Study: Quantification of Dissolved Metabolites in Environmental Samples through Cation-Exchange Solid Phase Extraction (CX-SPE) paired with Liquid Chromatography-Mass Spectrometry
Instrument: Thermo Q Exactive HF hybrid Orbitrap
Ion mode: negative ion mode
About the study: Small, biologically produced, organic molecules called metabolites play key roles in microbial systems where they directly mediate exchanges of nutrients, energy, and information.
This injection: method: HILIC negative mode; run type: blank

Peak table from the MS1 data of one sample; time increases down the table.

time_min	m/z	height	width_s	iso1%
3.45	109.051	9.3e4	29	-
3.47	229.084	5.3e4	36	-
3.47	78.973	3.5e4	9	-
3.48	328.925	4.3e4	25	-
3.48	269.103	3.5e4	8	-
3.50	94.004	5.6e4	6	-
3.50	260.130	4.7e4	42	-
3.50	116.958	4.5e4	27	-
3.50	115.014	4.2e4	10	-
3.52	61.001	2.7e5	6	-
3.52	186.078	2.5e5	5	-
3.52	175.062	2.4e5	5	-
3.52	65.997	2.4e5	5	-
3.52	138.066	2.3e5	4	-
3.52	90.009	2.3e5	5	-
3.52	162.067	2.2e5	5	-
3.52	173.083	2.0e5	5	-
3.52	108.019	1.9e5	12	-
3.52	69.008	1.6e5	11	-
3.52	135.067	1.6e5	5	-
3.52	67.029	1.6e5	13	-
3.52	134.071	1.6e5	12	-
3.52	121.040	1.5e5	4	-
3.52	202.073	1.3e5	18	-
3.52	107.037	1.2e5	5	-
3.52	174.078	1.2e5	9	-
3.52	135.056	1.2e5	23	-
3.52	125.035	1.1e5	4	-
3.52	104.024	1.1e5	17	-
3.52	76.987	1.1e5	9	-
3.52	160.062	9.5e4	21	-
3.52	140.046	9.3e4	5	-
3.52	79.029	9.0e4	47	-
3.52	174.067	8.4e4	23	-
3.52	84.027	8.4e4	5	-
3.52	204.089	7.8e4	12	-
3.52	134.059	7.5e4	22	-
3.52	76.003	7.5e4	8	-
3.52	141.074	6.5e4	25	-
3.52	117.045	6.0e4	23	-
3.52	172.051	5.9e4	10	-
3.52	192.089	5.6e4	14	-
3.52	117.019	5.6e4	19	-
3.52	150.030	5.3e4	22	-
3.52	137.071	5.3e4	8	-
3.52	205.073	4.7e4	18	-
3.52	115.050	4.6e4	24	-
3.52	178.073	4.3e4	25	-
3.52	189.089	4.2e4	19	-
3.52	125.071	3.9e4	9	-
3.52	226.073	3.7e4	14	-
3.52	215.068	3.5e4	14	-
3.53	169.069	2.9e5	27	-
3.53	144.056	2.1e5	5	-
3.53	198.078	1.7e5	25	-
3.53	123.067	1.4e5	19	-
3.53	184.062	1.3e5	5	-
3.53	135.030	7.5e4	24	-
3.53	148.062	7.3e4	36	-
3.53	227.105	6.6e4	8	-
3.53	176.082	6.4e4	26	-
3.53	230.105	5.7e4	33	-
3.53	159.030	5.4e4	19	-
3.53	241.085	5.3e4	35	-
3.53	182.047	5.1e4	12	-
3.53	146.046	4.8e4	7	-
3.53	126.030	4.8e4	29	-
3.53	180.077	4.1e4	12	-
3.53	135.019	3.7e4	22	-
3.53	251.105	3.4e4	8	-
3.56	61.027	4.3e4	7	-
3.59	167.053	1.1e5	23	-
3.59	103.039	5.9e4	20	-
3.59	197.083	4.8e4	65	-
3.59	149.054	4.6e4	15	-
3.61	212.131	6.6e4	15	-
3.63	79.956	2.2e5	48	-
3.63	195.953	5.6e4	7	-
3.63	111.974	5.3e4	9	-
3.63	284.941	3.8e4	8	-
3.63	257.940	3.5e4	23	-
3.64	95.951	2.3e5	9	-
3.64	61.027	7.9e4	11	-
3.64	227.081	6.2e4	26	-
3.64	147.056	5.1e4	26	-
3.64	112.051	3.9e4	28	-
3.64	189.089	3.7e4	13	-
3.66	61.018	8.8e4	9	-
3.66	199.073	7.5e4	34	-
3.66	164.057	4.5e4	19	-
3.66	231.100	3.6e4	11	-
3.66	151.039	3.6e4	33	-
3.66	134.054	3.6e4	8	-
3.67	141.000	1.4e5	56	-
3.67	207.088	5.4e4	28	-
3.69	155.071	8.3e4	7	-
3.69	149.083	4.9e4	42	-
3.69	199.062	4.8e4	33	-
3.69	170.046	4.3e4	14	-
3.69	148.070	3.7e4	7	-
3.69	154.062	3.7e4	14	-
3.69	132.019	3.6e4	17	-
3.70	162.078	1.7e5	8	-
3.70	119.061	1.5e5	11	-
3.70	216.089	1.3e5	8	-
3.70	98.035	9.5e4	7	-
3.70	227.105	4.5e4	20	-
3.70	119.048	4.5e4	13	-
3.70	94.004	4.1e4	22	-
3.70	179.093	4.0e4	9	-
3.70	223.074	3.7e4	9	-
3.70	215.068	3.5e4	10	-
3.72	66.009	2.2e5	8	-
3.72	84.950	1.5e5	7	-
3.74	212.134	5.7e4	11	-
3.74	97.028	3.6e4	17	-
3.75	76.003	5.5e4	9	-
3.75	194.940	4.7e4	122	-
3.77	87.008	1.6e5	122	-
3.77	221.155	5.8e4	33	-
3.77	228.205	3.7e4	33	-
3.77	78.973	3.7e4	15	-
3.77	212.236	3.5e4	19	-
3.78	194.076	1.3e5	55	-
3.78	288.910	4.7e4	51	-
3.78	328.156	4.0e4	95	-
3.80	211.074	4.5e4	17	-
3.81	66.009	2.5e5	4	-
3.81	122.967	1.2e5	109	-
3.81	151.062	1.0e5	4	-
3.81	164.057	5.7e4	7	-
3.81	178.062	4.9e4	34	-
3.81	99.044	4.1e4	47	-
3.81	176.046	3.7e4	15	-
3.85	258.922	6.5e4	22	-
3.85	166.957	5.1e4	96	-
3.88	300.980	4.8e4	20	-
3.88	162.030	3.9e4	9	-
3.88	113.023	3.6e4	43	-
3.89	222.970	3.8e4	11	-
3.91	208.934	2.0e5	95	-
3.91	286.913	8.9e4	36	-
3.91	139.975	3.4e4	8	-
3.92	167.053	1.3e5	10	-
3.92	61.027	7.2e4	27	-
3.92	212.131	6.3e4	11	-
3.92	165.041	4.5e4	73	-
3.92	198.954	3.8e4	85	-
3.92	144.975	3.8e4	35	-
3.92	119.946	3.7e4	14	-
3.92	227.080	3.4e4	9	-
3.99	227.076	5.3e4	49	-
3.99	183.004	3.6e4	25	-
4.00	122.035	1.5e5	5	-
4.02	214.081	2.1e5	20	-
4.02	248.080	4.8e4	17	-
4.02	112.051	3.5e4	9	-
4.02	140.985	3.4e4	50	-
4.03	232.925	8.9e4	48	-
4.05	285.271	4.8e4	21	-
4.05	269.103	3.5e4	6	-
4.05	155.018	3.4e4	9	-
4.07	61.017	1.6e5	5	-
4.07	211.912	5.7e4	24	-
4.07	326.115	4.3e4	9	-
4.08	102.055	1.2e5	58	-
4.08	61.004	4.4e4	10	-
4.08	155.071	3.6e4	12	-
4.08	127.075	3.6e4	52	-
4.10	113.032	3.7e4	11	-
4.15	61.116	1.6e5	37	-
4.18	147.056	4.5e4	25	-
4.18	247.061	3.7e4	26	-
4.19	167.053	1.2e5	59	-
4.19	212.132	7.2e4	27	-
4.19	269.103	4.4e4	7	-
4.21	68.024	5.8e4	14	-
4.24	65.997	2.8e5	23	-
4.24	175.062	2.6e5	23	-
4.24	96.056	2.5e5	23	-
4.24	121.040	2.5e5	20	-
4.24	67.029	2.4e5	8	-
4.24	162.067	2.4e5	22	-
4.24	108.019	2.2e5	8	-
4.24	134.071	2.2e5	9	-
4.24	135.067	2.2e5	23	-
4.24	97.040	2.2e5	9	-
4.24	123.067	2.1e5	8	-
4.24	116.024	2.0e5	8	-
4.24	149.046	2.0e5	9	-
4.24	198.078	1.9e5	23	-
4.24	111.019	1.9e5	22	-
4.24	190.073	1.6e5	7	-
4.24	79.029	1.5e5	8	-
4.24	173.046	1.4e5	37	-
4.24	201.078	1.3e5	17	-
4.24	84.019	1.3e5	16	-
4.24	104.024	1.2e5	9	-
4.24	146.035	1.2e5	7	-
4.24	119.024	1.2e5	20	-
